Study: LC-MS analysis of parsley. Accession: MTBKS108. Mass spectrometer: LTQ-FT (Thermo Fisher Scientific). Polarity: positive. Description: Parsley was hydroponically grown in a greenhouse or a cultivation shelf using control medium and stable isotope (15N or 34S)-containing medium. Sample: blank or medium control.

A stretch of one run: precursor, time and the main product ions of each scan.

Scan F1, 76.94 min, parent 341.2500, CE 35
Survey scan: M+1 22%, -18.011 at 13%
vs (> 70 %): [323.3478]
w (≤ 10 %): [109.0260,121.0697,135.0414,147.0394,149.1309,161.0463,231.1591]

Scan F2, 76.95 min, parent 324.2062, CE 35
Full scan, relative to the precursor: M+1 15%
vs (> 70 %): [268.1749]
w (≤ 10 %): [212.1374]

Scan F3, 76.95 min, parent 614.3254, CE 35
vs (> 70 %): [595.7346]
s (30–70 %): [568.0745,569.5037,596.4993,605.1334]
m (10–30 %): [286.9425,325.0729,372.9072,395.3876,455.4933,457.4909,542.2130,554.5132,572.8902,575.7685,579.1609,588.0812,597.2180]

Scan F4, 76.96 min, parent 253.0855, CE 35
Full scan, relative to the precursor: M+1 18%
vs (> 70 %): [151.0305]
m (10–30 %): [129.0001,152.0202,225.0859,237.9781]
w (≤ 10 %): [103.0018,129.9969,169.0012,179.0803,184.9512,197.0748,212.8072,226.1297,235.2256,236.2889,239.1805,251.1600]

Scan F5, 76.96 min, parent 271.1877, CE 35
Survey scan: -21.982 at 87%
vs (> 70 %): [253.2377]
w (≤ 10 %): [94.9617,123.1665,128.9219,143.1446,147.0558,155.1951,157.0831,165.0964,171.0698,187.1108,193.0057,197.0784,214.9465,225.2354,229.2514,229.9830,235.1981]

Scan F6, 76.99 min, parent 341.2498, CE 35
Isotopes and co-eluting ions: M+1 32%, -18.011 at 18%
vs (> 70 %): [323.2479,324.2505]
w (≤ 10 %): [121.0402,135.0263,146.9279,161.0800,173.0400,203.0807,231.2573,300.8393,305.3372,306.3391,333.2886]

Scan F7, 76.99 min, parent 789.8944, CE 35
vs (> 70 %): [464.9224,732.8374,759.3034,771.2606]
s (30–70 %): [279.2076,393.3887,547.2797,557.4985,566.2890,625.8486,645.6317,704.0880,731.6401,751.4644,768.4320,772.3439,776.1356]
m (10–30 %): [490.9323]

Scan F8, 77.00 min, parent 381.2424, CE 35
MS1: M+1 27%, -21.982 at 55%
vs (> 70 %): [365.3656]
m (10–30 %): [341.6818]
w (≤ 10 %): [155.1548,195.1833,241.0825,281.0604,293.2988,295.1007,308.8836,323.2321,325.2476,337.1534,339.2704,342.4184,347.3878,354.6608,359.9808,373.8841]

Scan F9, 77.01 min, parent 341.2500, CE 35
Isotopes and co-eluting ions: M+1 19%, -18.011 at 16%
vs (> 70 %): [325.3132]
w (≤ 10 %): [307.2339]

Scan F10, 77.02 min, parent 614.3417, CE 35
vs (> 70 %): [596.2266]
s (30–70 %): [395.1028,555.0308,595.6046,596.9569]
m (10–30 %): [269.1095,360.1689,374.3744,398.0612,455.3174,536.7224,553.4533,568.4774,570.3860,578.2590,579.0839,587.3858,593.3231]

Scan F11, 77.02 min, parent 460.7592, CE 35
vs (> 70 %): [397.2371,442.2503]
s (30–70 %): [414.2603,443.2473]
m (10–30 %): [293.1396,310.7916,398.3429,402.2375,403.3590,415.1108,416.3576,419.0700,419.7124,423.9976]
w (≤ 10 %): [207.0732,241.1546,407.9989,411.2728]

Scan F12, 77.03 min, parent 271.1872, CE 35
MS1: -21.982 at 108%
vs (> 70 %): [253.1899]
m (10–30 %): [229.8684]
w (≤ 10 %): [76.8777,137.1641,143.0330,146.9475,157.0638,159.1383,165.0369,171.0611,175.1232,193.0718,197.1484,211.1698,213.1702,225.2516,229.0815,235.1648]

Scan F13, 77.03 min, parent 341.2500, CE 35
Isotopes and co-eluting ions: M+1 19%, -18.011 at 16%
vs (> 70 %): [323.2989,324.3866]
w (≤ 10 %): [109.0067,121.0664,135.1501,147.1103,149.0654,161.0569,175.1274,217.2503,247.3125,248.2971,301.0333,306.2641]

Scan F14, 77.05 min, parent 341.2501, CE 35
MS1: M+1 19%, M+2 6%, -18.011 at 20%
vs (> 70 %): [325.3095]
w (≤ 10 %): [307.1705]

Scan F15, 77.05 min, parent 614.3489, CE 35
vs (> 70 %): [595.7409,596.4622]
s (30–70 %): [457.4043,543.2630,554.9909,597.4106,601.7763]
m (10–30 %): [335.4176,380.2122,419.3596,527.3156,536.2151,546.9148,560.5186,568.8808,570.2051,594.2574,605.4927]

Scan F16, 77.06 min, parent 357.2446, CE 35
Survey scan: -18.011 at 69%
vs (> 70 %): [339.3318]
w (≤ 10 %): [159.1595,245.2363,255.1562,263.2644,269.0461,315.2808,316.0865,321.2278,340.3592,348.4203]

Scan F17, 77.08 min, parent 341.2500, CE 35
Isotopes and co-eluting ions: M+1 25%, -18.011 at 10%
vs (> 70 %): [325.3025]

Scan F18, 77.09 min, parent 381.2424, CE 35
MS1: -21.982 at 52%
vs (> 70 %): [363.2611]
w (≤ 10 %): [281.2751,323.3301,339.8110,372.3378]

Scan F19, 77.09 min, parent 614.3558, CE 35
vs (> 70 %): [595.7797,596.8572]
s (30–70 %): [349.7548,499.0529,520.4529,567.7798,576.0561,600.9015]
m (10–30 %): [269.8423,343.9529,402.1280,427.4705,435.4999,519.3674,522.7442,533.4594,578.1561,591.2234]

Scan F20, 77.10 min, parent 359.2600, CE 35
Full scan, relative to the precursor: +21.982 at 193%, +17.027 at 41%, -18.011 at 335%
vs (> 70 %): [341.2802]
w (≤ 10 %): [247.2661,251.2837,265.2797,296.1842,301.1876,313.0501,323.2587,342.2054,349.9035]

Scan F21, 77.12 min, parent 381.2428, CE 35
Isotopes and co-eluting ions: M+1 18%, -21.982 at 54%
vs (> 70 %): [363.3860]
w (≤ 10 %): [321.2670,335.3177]

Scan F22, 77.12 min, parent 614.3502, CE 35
vs (> 70 %): [595.7292]
s (30–70 %): [596.6409]
m (10–30 %): [353.3947,359.3503,385.1939,472.0889,550.5496,551.4456,566.7852,567.4722,568.2905,571.9911,578.2010,582.0270,587.5292,593.4474,597.6624,604.9847]

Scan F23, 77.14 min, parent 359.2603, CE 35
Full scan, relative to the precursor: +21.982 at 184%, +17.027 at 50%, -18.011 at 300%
vs (> 70 %): [341.3243]
w (≤ 10 %): [202.2110,251.2693,254.9896,265.2255,291.3347,296.3345,312.3497,318.0323,323.3578]

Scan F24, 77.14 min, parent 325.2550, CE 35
vs (> 70 %): [269.1662]
m (10–30 %): [247.2626,268.1806,307.1968]
w (≤ 10 %): [94.9058,109.0058,121.0725,123.0274,135.0247,143.0301,157.0891,165.1619,171.0941,183.1313,185.0350,211.1492,213.1973,289.3140]

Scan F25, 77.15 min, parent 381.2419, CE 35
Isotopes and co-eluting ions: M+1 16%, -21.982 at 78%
vs (> 70 %): [363.3728]
w (≤ 10 %): [323.0457,335.1898,362.2332]

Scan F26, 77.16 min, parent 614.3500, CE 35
vs (> 70 %): [595.6467,596.3603,597.3605]
s (30–70 %): [371.2352,498.4094,590.7214]
m (10–30 %): [296.2941,335.3791,365.3699,394.3999,395.4047,483.2746,525.7449,549.1577,555.0213,577.8552,579.0545,601.6481]

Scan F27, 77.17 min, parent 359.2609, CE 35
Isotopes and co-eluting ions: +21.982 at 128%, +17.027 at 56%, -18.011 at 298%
vs (> 70 %): [341.3270]
m (10–30 %): [323.2593]
w (≤ 10 %): [132.8846,247.2301,265.1451,313.1590,314.2556,315.3873,318.0847]

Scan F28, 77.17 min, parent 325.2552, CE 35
vs (> 70 %): [269.1799]
s (30–70 %): [268.1786,307.1808]
m (10–30 %): [247.2349]
w (≤ 10 %): [94.9395,120.9794,123.1252,135.0650,156.9869,169.1783,171.1513,173.2012,183.1488,185.1585,213.1375,225.1371,249.3145,283.2240]

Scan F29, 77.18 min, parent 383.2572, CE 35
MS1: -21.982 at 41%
vs (> 70 %): [365.2376]
m (10–30 %): [341.7207]
w (≤ 10 %): [165.1804,166.9358,210.9610,281.2594,295.0501,311.0084,325.3369,337.3147,374.4041]

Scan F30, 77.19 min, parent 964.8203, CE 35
vs (> 70 %): [918.1771,946.1777]
s (30–70 %): [776.4089,810.9109,871.6356,913.1848,928.7537,949.8371]
m (10–30 %): [653.9952,714.0665,876.4928,889.8991,901.4188,904.5118,920.8342,921.4623,926.4111,937.4313]
